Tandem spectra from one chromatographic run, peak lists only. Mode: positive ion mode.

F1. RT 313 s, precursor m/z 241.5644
85.0095 / 4
101.0129 / 3
114.0352 / 11
116.0620 / 4
119.0187 / 3
120.0420 / 4
124.0718 / 3
127.0429 / 7
131.0717 / 7
137.0060 / 4
141.0599 / 4
142.0271 / 7
142.0683 / 23
143.0703 / 4
151.0098 / 4
161.0705 / 4
162.0748 / 3
163.0227 / 10
163.1204 / 3
168.0545 / 13
169.0588 / 4
170.0582 / 5
173.0751 / 6
174.0783 / 3
178.0311 / 9
185.0603 / 4
188.0701 / 10
190.0311 / 100
191.0350 / 18
192.0273 / 3
192.0501 / 3
199.0673 / 3
206.0557 / 5
207.0623 / 7
211.0885 / 10
224.0170 / 4

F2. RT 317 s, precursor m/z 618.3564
86.0980 / 25
116.0683 / 25
159.0907 / 43
199.1832 / 26
213.1566 / 36
218.8956 / 27
231.1666 / 100
232.1674 / 52
234.1300 / 26
258.0884 / 26
262.1147 / 39
264.2773 / 26
273.0826 / 24
274.1838 / 22
390.1750 / 32
405.1832 / 31
428.2809 / 33
438.7204 / 37
448.2757 / 30
449.2389 / 22
452.0610 / 32
452.9085 / 29
478.0068 / 26
486.1674 / 30
501.2161 / 23
502.2362 / 25
503.2787 / 63
503.7931 / 33
519.2148 / 32
549.9369 / 38
564.2975 / 32
567.8116 / 38
575.2871 / 31
609.3255 / 24
611.3066 / 29
615.2765 / 23

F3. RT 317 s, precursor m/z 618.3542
120.0819 / 24
170.0832 / 29
185.1639 / 51
199.1802 / 24
213.1567 / 66
216.0995 / 31
219.1446 / 25
231.1731 / 100
234.1289 / 24
262.1141 / 28
279.0244 / 27
300.1659 / 25
344.2520 / 33
405.1786 / 30
412.9197 / 26
438.2148 / 29
439.7237 / 25
456.9173 / 27
457.3460 / 38
485.7880 / 29
503.2001 / 28
503.2747 / 83
503.7299 / 32
503.7741 / 47
515.7230 / 24
526.2833 / 26
533.1364 / 24
535.2485 / 24
540.0065 / 29
543.2374 / 30
552.8035 / 73
553.3263 / 31
561.2369 / 24
567.7278 / 27
610.3616 / 30

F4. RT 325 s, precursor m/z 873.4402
127.0852 / 7
175.0902 / 10
201.1188 / 8
203.0823 / 12
214.0441 / 7
216.0961 / 8
217.1245 / 8
260.1002 / 17
260.1245 / 13
276.1348 / 9
295.1619 / 12
345.1946 / 15
347.1913 / 7
373.1953 / 18
374.1846 / 12
495.2845 / 6
504.2244 / 14
515.2173 / 13
580.7833 / 7
646.1334 / 7
681.7236 / 8
739.1846 / 6
759.3514 / 9
777.9189 / 11
778.1579 / 8
778.9131 / 9
780.8808 / 7
793.4631 / 9
802.7784 / 6
804.0616 / 7
842.0667 / 6
846.9548 / 7
867.4336 / 7
871.4307 / 45
871.7607 / 100
873.4450 / 11

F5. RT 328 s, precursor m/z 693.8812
110.0780 / 9
120.0786 / 14
136.0759 / 8
159.0774 / 10
175.1228 / 10
177.0890 / 8
192.1080 / 8
226.1505 / 8
254.1090 / 8
254.1496 / 10
387.1729 / 9
403.1817 / 8
404.2487 / 8
459.2914 / 10
474.9764 / 8
487.2010 / 9
495.9391 / 9
496.6881 / 10
520.1036 / 8
533.7690 / 11
536.9732 / 9
551.0394 / 8
589.8194 / 10
595.8110 / 11
605.2676 / 10
628.2025 / 8
632.3026 / 7
632.7687 / 7
646.7692 / 8
657.0380 / 9
667.3281 / 8
679.6268 / 11
689.6199 / 9
689.7687 / 9
690.8699 / 8
693.8843 / 100

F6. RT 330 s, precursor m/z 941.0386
187.1225 / 100
320.9975 / 63
417.1574 / 63
448.9462 / 76
485.2890 / 56
594.3350 / 58
646.4103 / 51
736.8861 / 92
743.4451 / 75
772.0361 / 71
778.7140 / 89
790.3217 / 54
791.2944 / 64
818.1409 / 61
837.7451 / 69
843.5250 / 91
846.5736 / 71
852.9993 / 52
855.4119 / 54
861.6578 / 92
865.2130 / 63
872.1148 / 61
926.6497 / 56
936.1942 / 92
938.5218 / 83

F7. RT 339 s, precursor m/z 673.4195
120.0816 / 9
121.0760 / 7
164.9377 / 9
171.1064 / 7
176.0295 / 9
181.1241 / 7
184.0720 / 19
184.1090 / 6
198.1308 / 7
240.1283 / 7
258.1377 / 6
294.1877 / 9
301.1141 / 6
308.1665 / 10
331.1879 / 7
341.1765 / 6
371.1606 / 6
409.1529 / 6
431.1898 / 15
438.1922 / 8
483.2819 / 7
485.7336 / 10
499.3340 / 7
522.0467 / 9
526.7727 / 10
543.7824 / 7
566.9133 / 8
569.3424 / 7
569.7260 / 7
583.7864 / 8
586.5908 / 7
587.3998 / 10
654.8433 / 7
656.4169 / 9
659.3816 / 8
673.4193 / 100

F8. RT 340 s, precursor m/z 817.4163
164.1060 / 4
190.0506 / 6
353.1484 / 100
354.1517 / 24
409.2081 / 24
410.2177 / 9
411.2148 / 3
431.1920 / 13
432.1955 / 4

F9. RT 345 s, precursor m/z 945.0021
157.0812 / 79
255.1240 / 82
375.2377 / 56
405.2624 / 100
410.1956 / 72
449.2194 / 63
471.2235 / 84
541.3831 / 56
627.5752 / 62
671.1520 / 70
679.0485 / 88
697.3771 / 69
734.6647 / 73
774.1072 / 55
775.2378 / 87
837.3226 / 91
840.3967 / 70
846.5511 / 62
853.9869 / 63
864.9990 / 64
889.1451 / 85
911.8705 / 58
923.8953 / 56
925.2385 / 65
930.9885 / 62
942.4919 / 93
943.2824 / 100

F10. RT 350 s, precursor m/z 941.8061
86.0954 / 46
101.0676 / 71
157.0818 / 100
229.1146 / 42
275.1786 / 64
359.2108 / 63
375.0804 / 50
381.2561 / 51
454.1735 / 71
508.2415 / 57
552.8674 / 42
648.9449 / 37
694.5201 / 46
703.3944 / 68
705.3810 / 41
740.5026 / 61
764.8782 / 44
773.2222 / 41
773.3270 / 41
787.0364 / 54
801.0698 / 84
805.9387 / 42
825.9317 / 46
842.7117 / 47
855.0803 / 46
859.2491 / 42
885.1440 / 66
902.3784 / 46
905.0181 / 37
906.1184 / 46
912.4429 / 56
939.0070 / 86

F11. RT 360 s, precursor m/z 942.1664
137.0762 / 57
185.1605 / 42
201.1175 / 62
313.1488 / 46
343.9807 / 48
366.1270 / 69
484.3210 / 41
558.2885 / 39
582.2462 / 39
618.7474 / 45
649.2760 / 55
654.2700 / 38
668.8474 / 52
671.3326 / 56
718.3997 / 50
744.3875 / 55
746.3931 / 39
775.9562 / 77
779.4571 / 54
781.3349 / 45
828.7973 / 45
834.9182 / 43
842.1756 / 100
856.0473 / 46
865.5094 / 57
869.4766 / 49
870.4359 / 65
874.2313 / 87
877.9946 / 42
879.1996 / 56
879.2723 / 63
898.4626 / 58
909.9235 / 39
916.7397 / 89
940.1351 / 53
942.1736 / 87

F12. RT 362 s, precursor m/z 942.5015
104.1066 / 35
129.0993 / 36
136.0688 / 46
244.1243 / 48
326.1688 / 44
332.1513 / 43
346.2047 / 39
435.2234 / 37
461.1828 / 36
463.2596 / 36
484.3252 / 54
495.2796 / 54
564.2635 / 91
575.3383 / 39
612.8283 / 38
613.3567 / 50
628.5371 / 38
668.8476 / 37
697.0917 / 48
704.3973 / 61
730.1332 / 42
734.7526 / 57
743.1104 / 39
770.8212 / 40
774.4318 / 35
787.7176 / 36
811.7839 / 43
819.4786 / 52
846.9252 / 36
847.0764 / 37
869.7828 / 57
871.1162 / 53
924.7910 / 37
925.2098 / 52
938.1562 / 39
942.5014 / 100

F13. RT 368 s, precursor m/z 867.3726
437.1953 / 4
453.1658 / 100
454.1708 / 33
455.1644 / 14

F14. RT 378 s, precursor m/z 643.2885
95.0825 / 10
110.0735 / 6
115.0826 / 7
135.0821 / 7
136.0731 / 8
143.0784 / 10
149.0938 / 7
184.0708 / 9
200.1438 / 8
203.0619 / 7
254.9544 / 6
264.2663 / 9
265.0113 / 7
265.2660 / 8
269.2254 / 14
280.1606 / 7
282.2749 / 7
283.0174 / 100
297.8986 / 7
329.2257 / 6
352.6745 / 11
359.1066 / 10
362.2786 / 10
372.2899 / 8
391.9776 / 13
464.0476 / 7
483.3069 / 6
490.2457 / 6
528.2261 / 8
546.3014 / 6
551.2498 / 11
554.2584 / 7
617.0020 / 8
620.5543 / 7
622.1396 / 8
643.2861 / 17

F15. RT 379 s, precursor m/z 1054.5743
129.0492 / 4
147.0836 / 6
305.2156 / 4
330.1904 / 4
358.1725 / 100
359.1762 / 18
360.1808 / 9
429.1720 / 3
471.2582 / 9
494.3188 / 5
511.2520 / 4
516.3334 / 5
586.3870 / 4
598.2977 / 4
667.5237 / 3
707.6624 / 4
723.5565 / 3
750.1696 / 5
829.9626 / 4
835.5038 / 4
852.4044 / 3
856.9743 / 4
865.0693 / 4
873.3857 / 3
894.9350 / 7
908.2637 / 4
910.2060 / 4
923.8810 / 4
929.3425 / 3
935.8726 / 3
963.4537 / 4
1006.2523 / 3
1013.0439 / 4

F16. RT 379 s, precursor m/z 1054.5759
104.1047 / 4
136.0796 / 5
185.1598 / 5
192.9960 / 3
265.1849 / 4
269.2248 / 4
340.1488 / 3
340.2788 / 4
358.1712 / 100
359.1716 / 20
359.2472 / 3
360.1841 / 11
375.6758 / 5
471.2600 / 14
508.7905 / 4
517.3066 / 3
568.0237 / 3
628.2023 / 4
682.0894 / 4
725.6859 / 4
736.4212 / 4
739.4263 / 3
740.4150 / 4
809.5295 / 3
813.9844 / 4
835.4310 / 3
930.1922 / 3
960.6493 / 3
987.6982 / 4
1017.4358 / 3
1021.3359 / 4
1054.5781 / 11

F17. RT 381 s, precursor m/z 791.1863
104.0993 / 3
136.0754 / 5
147.0766 / 3
174.0986 / 3
184.0709 / 9
202.0859 / 4
213.1077 / 3
263.1005 / 3
339.2888 / 5
341.3095 / 3
352.2896 / 4
358.1704 / 4
359.1898 / 6
603.5370 / 16
604.5384 / 11
605.5502 / 100
605.7316 / 3
606.5513 / 46
607.5578 / 12
608.5594 / 8
788.6227 / 4
789.6230 / 3

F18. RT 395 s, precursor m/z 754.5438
97.9903 / 1
130.0838 / 3
147.1119 / 3
172.0735 / 2
184.0709 / 1
199.1822 / 2
200.1414 / 1
201.1255 / 1
205.1223 / 1
251.1938 / 2
260.1943 / 9
260.2336 / 1
261.1908 / 2
268.2242 / 8
279.2690 / 1
285.1584 / 1
337.2721 / 2
339.2837 / 1
361.2781 / 4
363.2876 / 3
373.2834 / 1
382.2709 / 34
383.2745 / 7
384.2791 / 1
450.3306 / 1
467.3575 / 7
468.3557 / 4
470.3084 / 1
487.3242 / 2
495.3534 / 13
496.3594 / 1
608.4318 / 2
608.4865 / 1
713.9589 / 1
737.5379 / 1
754.5435 / 100

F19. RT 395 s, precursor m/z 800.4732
184.0730 / 12
252.2701 / 7
282.2790 / 100
283.2806 / 21
300.2890 / 9

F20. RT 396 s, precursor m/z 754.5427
87.0546 / 6
130.0856 / 2
147.1142 / 3
172.0679 / 3
200.1389 / 2
228.1321 / 2
242.1861 / 2
260.1947 / 11
261.1944 / 3
268.2256 / 13
269.2306 / 4
339.2921 / 2
340.2877 / 1
361.2688 / 4
363.2955 / 1
382.2698 / 45
383.2782 / 5
384.2825 / 2
413.7712 / 1
467.3586 / 12
468.3646 / 2
470.3018 / 2
487.3180 / 2
495.3554 / 14
496.3526 / 8
608.4395 / 2
737.5154 / 4
754.5422 / 100

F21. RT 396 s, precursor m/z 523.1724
104.1053 / 28
124.9985 / 8
150.0670 / 6
167.9798 / 5
171.0865 / 6
173.0564 / 5
184.0727 / 100
185.0772 / 13
185.9894 / 5
186.0132 / 5
190.0038 / 4
193.0866 / 7
232.9722 / 7
251.1465 / 7
255.1130 / 7
258.1096 / 15
301.1275 / 5
311.1616 / 12
314.0642 / 6
323.9400 / 5
333.1621 / 6
337.2725 / 13
341.3033 / 8
381.1928 / 7
388.2357 / 6
403.2619 / 5
419.1989 / 7
462.2066 / 5
475.1906 / 5
476.2034 / 7
502.3332 / 8
503.1558 / 5
503.3053 / 5
508.2866 / 5
521.3374 / 5
523.1685 / 17

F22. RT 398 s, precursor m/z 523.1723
98.1036 / 7
98.9808 / 6
104.1055 / 14
120.9606 / 9
124.9972 / 14
126.0014 / 7
146.9786 / 8
164.0082 / 7
184.0736 / 100
184.1412 / 7
185.0762 / 30
186.0757 / 7
186.9840 / 6
224.1248 / 6
228.0508 / 6
229.1637 / 6
233.0755 / 9
245.1207 / 6
286.1350 / 7
311.1713 / 6
337.2670 / 18
339.2261 / 6
340.2893 / 13
341.3014 / 14
359.0418 / 6
365.6680 / 9
385.2695 / 8
400.9438 / 6
421.2576 / 6
435.1940 / 7
457.1720 / 6
475.1866 / 19
476.7638 / 7
503.1811 / 7
520.3242 / 15
523.1650 / 22

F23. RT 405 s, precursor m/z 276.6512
86.0967 / 15
87.0993 / 13
104.1056 / 55
112.9897 / 29
113.0692 / 8
124.9989 / 12
130.9996 / 19
136.9275 / 7
137.0581 / 13
145.0996 / 8
146.9758 / 7
149.0145 / 10
154.9417 / 24
162.9456 / 24
180.9560 / 10
184.0719 / 100
185.0782 / 15
190.9627 / 20
192.9660 / 7
202.9943 / 7
208.0042 / 8
208.9738 / 8
213.0162 / 10
214.9379 / 8
216.9779 / 40
219.1221 / 10
224.0563 / 11
224.1089 / 11
228.9755 / 30
232.0397 / 7
241.0069 / 8
244.0370 / 12
246.9891 / 8
254.9961 / 8
258.0399 / 13
265.0496 / 8

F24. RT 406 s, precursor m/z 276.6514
77.0396 / 13
79.0508 / 6
95.0835 / 9
97.0985 / 7
104.1047 / 24
104.1333 / 7
109.0966 / 6
120.0532 / 7
121.0631 / 6
124.9971 / 5
130.9991 / 9
136.9288 / 14
137.0607 / 16
149.0144 / 16
163.0134 / 15
165.0522 / 8
167.0195 / 7
174.1130 / 6
179.1027 / 7
184.0732 / 100
186.0845 / 8
190.9640 / 16
192.9621 / 8
193.0363 / 7
198.9682 / 7
210.9778 / 6
214.0001 / 14
216.9829 / 8
219.2070 / 8
225.9880 / 7
228.9729 / 9
231.1246 / 7
246.9873 / 8
258.0369 / 8
259.0547 / 8
272.9938 / 5

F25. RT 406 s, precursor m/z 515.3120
104.1067 / 27
146.9826 / 5
184.0727 / 5
313.2707 / 8
459.2455 / 100
460.2465 / 10
478.3281 / 14
485.7764 / 3
515.3138 / 14

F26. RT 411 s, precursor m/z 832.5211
190.0482 / 14
337.1540 / 100
338.1561 / 19
393.2159 / 14
394.2202 / 6
415.1951 / 6
440.3084 / 8

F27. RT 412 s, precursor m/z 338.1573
89.0369 / 6
110.0706 / 8
116.0440 / 5
116.0660 / 6
117.0523 / 4
128.0483 / 5
129.0496 / 7
136.9282 / 4
138.0876 / 4
144.0417 / 5
149.0808 / 4
166.0629 / 5
171.0580 / 9
171.9875 / 5
172.0378 / 85
172.0841 / 7
173.0461 / 13
175.0419 / 3
190.0487 / 100
190.0970 / 5
191.0522 / 12
263.0777 / 4
276.0881 / 4
289.0916 / 5
289.1201 / 3
303.1211 / 5
304.1119 / 6
314.1865 / 4
319.1420 / 32
319.1821 / 6
321.1685 / 3
321.2107 / 4

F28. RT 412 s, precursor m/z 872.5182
337.1526 / 100
338.1569 / 21
339.1654 / 4
339.2884 / 10
393.2155 / 24
394.2187 / 12
462.2981 / 5
480.3112 / 11
482.3585 / 19
483.3653 / 6

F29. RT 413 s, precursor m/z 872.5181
104.1040 / 3
190.0473 / 3
337.1524 / 100
338.1577 / 33
339.1528 / 4
339.2854 / 11
393.2172 / 34
394.2190 / 8
438.2951 / 7
480.3053 / 18
481.3029 / 6
482.3607 / 56
483.3593 / 15

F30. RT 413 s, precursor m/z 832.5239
184.0731 / 12
190.0494 / 4
266.2843 / 4
284.2888 / 3
319.1409 / 4
320.1483 / 7
337.1529 / 100
338.1549 / 15
339.2922 / 3
393.2147 / 25
394.2214 / 8
438.3033 / 6
504.3330 / 5

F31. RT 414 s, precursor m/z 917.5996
104.1055 / 10
284.2943 / 4
339.2904 / 20
340.2905 / 6
438.2953 / 20
439.3062 / 6
462.3005 / 5
480.3057 / 46
481.3096 / 13
482.2670 / 4
482.3592 / 100
483.3636 / 20
522.3532 / 7
523.3585 / 5
544.3362 / 4

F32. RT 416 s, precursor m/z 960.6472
104.1056 / 4
184.0724 / 4
480.3411 / 10
481.3507 / 4
482.3601 / 10
483.3603 / 3
504.3412 / 4
522.3547 / 100
523.3587 / 32
524.3597 / 5
544.3401 / 5

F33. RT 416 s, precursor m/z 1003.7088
104.1055 / 9
184.0755 / 9
480.3455 / 52
481.3496 / 11
482.3597 / 32
483.3617 / 9
504.3445 / 6
522.3550 / 100
523.3574 / 34
524.3618 / 9
544.3369 / 8
1001.6917 / 18
1003.7094 / 22

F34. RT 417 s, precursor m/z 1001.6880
104.1081 / 9
137.0709 / 4
184.0685 / 4
199.1908 / 5
204.0895 / 5
215.1286 / 5
270.0695 / 4
315.1559 / 3
423.2313 / 3
438.3166 / 5
480.3472 / 31
482.3607 / 5
496.3192 / 5
502.3275 / 11
504.3466 / 3
514.2547 / 3
522.3538 / 100
523.3599 / 20
524.3731 / 4
529.2684 / 3
540.3704 / 3
544.3359 / 9
545.3363 / 6
546.2031 / 4
557.6074 / 4
569.2377 / 3
594.2761 / 4
627.4316 / 4
627.5337 / 3
660.3407 / 4
760.4201 / 5
811.5921 / 4
834.4330 / 3
959.0613 / 3
967.5936 / 4
1001.6991 / 19

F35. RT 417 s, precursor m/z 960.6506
104.1038 / 5
104.1373 / 5
184.0725 / 5
193.1264 / 5
202.0718 / 4
239.9720 / 5
281.0132 / 5
339.2920 / 6
340.2853 / 5
346.2126 / 4
432.2906 / 5
438.2924 / 5
462.2972 / 4
463.3116 / 4
480.3448 / 81
481.3054 / 4
481.3438 / 21
482.3605 / 17
483.3524 / 5
486.2663 / 8
502.3421 / 5
503.3451 / 5
505.3896 / 4
522.3560 / 100
523.3575 / 13
524.3506 / 5
588.3841 / 4
604.1985 / 5
609.3047 / 4
684.3882 / 5
770.6068 / 4
781.4166 / 7
798.4011 / 5
842.3740 / 5
867.3408 / 4
922.0367 / 4

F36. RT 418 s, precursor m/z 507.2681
86.0974 / 12
98.9846 / 10
104.1095 / 12
110.1002 / 9
119.0797 / 6
121.0040 / 7
123.1182 / 6
131.0942 / 6
137.1290 / 8
164.9952 / 9
176.9907 / 29
179.1443 / 8
184.0735 / 100
185.0680 / 5
195.0012 / 26
195.9980 / 13
210.9695 / 6
216.0593 / 8
249.1365 / 7
265.1790 / 8
266.2874 / 8
271.1649 / 6
274.2683 / 8
313.2715 / 29
314.2846 / 6
328.3134 / 6
334.3082 / 6
337.2669 / 9
341.2975 / 7
361.7220 / 9
365.3018 / 43
366.3100 / 15
367.3260 / 7
418.2285 / 6
445.2611 / 5
507.2644 / 35

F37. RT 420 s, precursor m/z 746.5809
81.0719 / 3
86.0942 / 3
125.0008 / 5
135.1205 / 4
184.0719 / 100
185.0761 / 8
265.2476 / 3
308.2974 / 4
339.2870 / 5
576.5059 / 3
577.5273 / 3
603.5320 / 10
605.5471 / 34
606.5563 / 20

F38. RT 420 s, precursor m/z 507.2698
83.0812 / 3
86.0962 / 4
95.0838 / 5
104.1067 / 33
105.1082 / 3
110.1026 / 4
111.1164 / 4
123.0757 / 3
124.9992 / 12
163.1449 / 4
167.9788 / 4
170.0206 / 4
184.0716 / 100
185.0806 / 4
195.0005 / 9
230.0730 / 3
258.1064 / 5
313.2708 / 11
327.3008 / 3
339.2816 / 7
366.3068 / 3
367.3157 / 6
492.3434 / 12

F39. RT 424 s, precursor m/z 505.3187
104.1059 / 100
124.9988 / 9
181.0255 / 4
184.0720 / 49
240.0990 / 6
365.3062 / 10

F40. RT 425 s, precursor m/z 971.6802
97.0994 / 5
174.0571 / 6
201.1339 / 9
234.1547 / 5
249.2548 / 5
293.1134 / 6
342.2264 / 6
360.9608 / 8
367.2509 / 5
375.1156 / 6
444.2535 / 6
464.3058 / 26
505.4315 / 5
506.3616 / 53
507.3602 / 19
508.2755 / 20
508.3734 / 100
508.4444 / 6
509.3814 / 32
510.3498 / 26
510.3923 / 7
511.3458 / 10
511.4197 / 5
512.3644 / 5
530.3505 / 10
532.3306 / 7
532.3726 / 6
538.7442 / 6
630.6455 / 5
700.2726 / 5
714.2941 / 5
737.3770 / 5
768.4550 / 6
800.0229 / 8
809.5863 / 8
818.4122 / 5

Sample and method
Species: Homo sapiens
Mass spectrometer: maXis
This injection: material: sputum; clinical group: cystic fibrosis; method: Bruker maXis Impact II, C18 reversed-phase LC-MS/MS; extract: ethyl acetate and methanol
Study: Longitudinal CF Sputum Samples
Keywords: Cystic Fibrosis
Repository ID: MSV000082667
